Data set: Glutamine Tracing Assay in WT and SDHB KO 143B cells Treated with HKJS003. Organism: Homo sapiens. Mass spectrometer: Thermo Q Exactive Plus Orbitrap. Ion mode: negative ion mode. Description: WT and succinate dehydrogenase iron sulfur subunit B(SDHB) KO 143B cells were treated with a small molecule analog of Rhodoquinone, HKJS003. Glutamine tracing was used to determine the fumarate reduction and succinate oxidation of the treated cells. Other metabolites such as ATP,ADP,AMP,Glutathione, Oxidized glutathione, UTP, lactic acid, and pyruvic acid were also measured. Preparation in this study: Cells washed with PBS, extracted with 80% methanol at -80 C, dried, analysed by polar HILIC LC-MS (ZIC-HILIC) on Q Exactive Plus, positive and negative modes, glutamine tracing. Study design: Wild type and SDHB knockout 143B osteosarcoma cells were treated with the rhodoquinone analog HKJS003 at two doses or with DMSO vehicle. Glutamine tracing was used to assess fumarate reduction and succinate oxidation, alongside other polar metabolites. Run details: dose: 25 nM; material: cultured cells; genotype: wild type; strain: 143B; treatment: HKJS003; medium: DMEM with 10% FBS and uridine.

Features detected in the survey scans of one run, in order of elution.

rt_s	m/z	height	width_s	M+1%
444	202.803	8.4e4	7	-
444	182.929	8.4e4	9	-
444	106.044	7.3e4	6	-
444	115.029	7.0e4	6	-
444	97.028	6.8e4	16	-
444	438.985	8.3e4	9	-
445	209.934	3.9e5	23	-
445	168.831	3.1e5	22	-
445	136.891	2.4e5	32	-
445	146.863	7.7e4	16	-
446	244.167	8.2e4	12	-
447	136.877	2.3e5	10	-
447	152.883	2.2e5	25	-
447	138.875	1.8e5	13	-
447	200.806	1.5e5	14	-
447	144.866	1.2e5	22	-
447	191.019	5.9e4	9	-
447	338.966	1.6e5	7	12
447	302.990	8.4e4	9	14
447	252.055	5.9e4	7	-
447	349.017	5.8e4	7	-
448	329.923	2.5e5	19	-
448	331.919	2.3e5	18	-
448	268.801	1.8e5	21	-
448	406.903	1.8e5	18	22
448	145.061	1.3e5	10	-
448	210.842	1.1e5	23	-
448	198.809	9.5e4	22	-
448	192.051	8.9e4	10	-
448	383.143	7.6e4	22	19
448	369.128	6.8e4	20	-
448	253.093	6.4e4	10	-
448	140.872	6.3e4	6	-
449	332.916	3.4e5	19	16
450	336.899	3.8e5	19	24
450	114.030	2.2e5	16	-
450	150.886	2.1e5	23	-
450	306.077	2.0e5	16	-
450	420.110	1.6e5	16	-
450	193.013	1.5e5	13	-
450	270.798	1.4e5	19	-
450	159.905	1.2e5	19	-
450	110.925	1.0e5	22	-
450	174.860	9.6e4	22	-
450	311.094	9.0e4	19	-
450	135.894	7.9e4	7	-
450	176.858	6.9e4	9	-
450	312.091	6.8e4	17	-
450	441.001	6.1e4	16	-
450	304.016	5.6e4	20	-
450	314.906	3.9e5	20	-
450	311.912	2.5e5	19	-
450	232.094	7.5e4	16	-
450	380.906	7.2e4	16	-
451	169.097	3.0e5	19	-
451	97.003	1.6e5	19	-
451	182.075	1.2e5	19	-
451	275.936	1.2e5	18	-
451	260.918	1.0e5	17	-
451	371.009	8.7e4	15	-
451	190.892	8.2e4	12	-
451	277.932	7.8e4	19	-
451	266.081	6.0e4	12	-
453	363.023	3.1e5	16	18
453	78.958	3.0e5	17	-
453	257.925	2.0e5	17	-
453	108.901	1.4e5	20	-
453	267.035	1.2e5	15	-
453	116.003	1.1e5	16	-
453	362.027	8.9e4	16	-
453	286.047	8.3e4	15	-
453	154.880	7.5e4	10	-
453	389.020	7.2e4	16	-
453	97.972	7.1e4	9	-
454	154.947	1.3e5	20	-
454	132.945	1.1e5	16	-
454	370.869	9.9e4	14	22
454	206.072	9.9e4	12	-
454	177.859	8.9e4	20	-
454	320.093	7.1e4	13	-
456	146.866	2.9e5	14	-
456	346.891	2.6e5	13	12
456	144.869	2.6e5	14	-
456	248.054	2.4e5	16	-
456	364.890	1.9e5	16	-
456	234.931	1.6e5	18	-
456	259.921	1.6e5	17	-
456	180.859	1.6e5	20	-
456	199.954	1.2e5	16	-
456	335.903	1.0e5	19	-
456	200.951	9.7e4	9	-
456	178.858	9.0e4	17	-
456	396.866	7.4e4	17	29
457	197.957	2.9e5	16	-
457	193.073	2.1e5	12	-
457	218.068	1.5e5	9	-
457	286.880	1.4e5	12	-
457	110.898	1.4e5	19	-
457	158.054	1.3e5	10	-
457	234.922	1.3e5	20	-
457	115.029	1.2e5	7	-
457	187.073	1.1e5	6	-
457	174.946	1.1e5	14	-
457	190.062	1.1e5	9	-
457	94.040	1.0e5	10	-
457	288.877	1.0e5	10	-
457	102.018	1.0e5	19	-
457	219.052	9.1e4	14	-
457	70.945	8.6e4	13	-
457	302.928	8.4e4	16	-
457	268.096	7.8e4	4	-
457	189.041	7.7e4	12	-
457	254.105	7.0e4	4	-
457	247.061	6.8e4	12	-
457	240.100	6.5e4	7	-
457	229.073	6.4e4	7	-
457	242.961	6.2e4	13	-
457	254.116	5.8e4	4	-
457	243.065	5.7e4	4	-
457	285.111	5.5e4	7	-
457	222.078	7.6e4	9	-
457	315.905	6.9e4	17	-
457	252.066	6.1e4	9	-
457	221.068	5.9e4	10	-
458	94.003	3.9e5	6	-
458	252.942	3.7e5	16	-
458	140.046	3.2e5	7	-
458	132.019	2.7e5	10	-
458	117.020	2.5e5	7	-
458	207.089	2.4e5	13	-
458	205.072	2.1e5	14	-
458	172.028	1.9e5	10	-
458	310.903	1.9e5	14	16
458	135.030	1.8e5	9	-
458	137.046	1.7e5	13	-
458	107.037	1.7e5	6	-
458	254.939	1.6e5	16	-
458	132.039	1.5e5	7	-
458	292.892	1.5e5	13	-
458	227.069	1.3e5	7	-
458	123.030	1.3e5	10	-
458	118.004	1.2e5	9	-
458	186.043	1.2e5	12	-
458	84.019	1.2e5	13	-
458	156.041	1.2e5	7	-
458	182.047	1.2e5	14	-
458	164.065	1.1e5	10	-
458	115.014	1.1e5	7	-
458	203.069	1.1e5	9	-
458	220.084	1.1e5	9	-
458	259.095	1.1e5	6	-
458	126.019	9.6e4	9	-
458	225.055	9.5e4	4	-
458	348.088	9.4e4	14	-
458	253.942	8.9e4	13	-
458	180.041	8.3e4	6	-
458	148.863	8.1e4	12	-
458	249.090	7.5e4	10	-
458	129.030	7.4e4	7	-
458	229.050	7.3e4	3	-
458	271.096	6.3e4	9	-
458	365.889	5.9e4	6	-
458	108.032	5.9e4	6	-
458	238.073	5.8e4	4	-
458	226.085	5.7e4	4	-
459	366.886	1.0e5	16	-
460	287.143	3.7e5	10	-
460	313.909	2.6e5	19	-
460	287.912	1.9e5	20	-
460	129.018	1.4e5	49	-
460	266.804	1.1e5	20	-
460	251.945	1.0e5	16	-
460	346.879	8.8e4	13	-
460	328.925	8.6e4	14	-
460	286.049	8.2e4	4	-
460	236.928	8.0e4	14	-
460	284.775	7.6e4	6	-
460	272.795	5.5e4	6	-
460	233.924	1.5e5	20	-
460	268.902	1.0e5	9	-
460	438.985	5.9e4	7	-
460	343.051	5.9e4	6	-
460	280.983	5.5e4	33	-
461	361.008	3.7e5	6	11
461	88.003	3.1e5	32	-
461	326.065	2.5e5	7	6
461	211.973	2.3e5	6	-
461	318.010	2.2e5	4	-
461	282.034	2.0e5	4	-
461	309.096	2.0e5	6	-
461	112.998	1.7e5	32	-
461	211.931	1.6e5	22	-
461	208.086	1.5e5	10	-
461	329.153	1.2e5	6	-
461	250.093	1.1e5	7	-
461	328.169	1.0e5	7	-
461	247.041	7.7e4	14	-
461	289.909	7.6e4	19	-
461	290.906	7.5e4	3	-
461	241.029	6.7e4	4	-
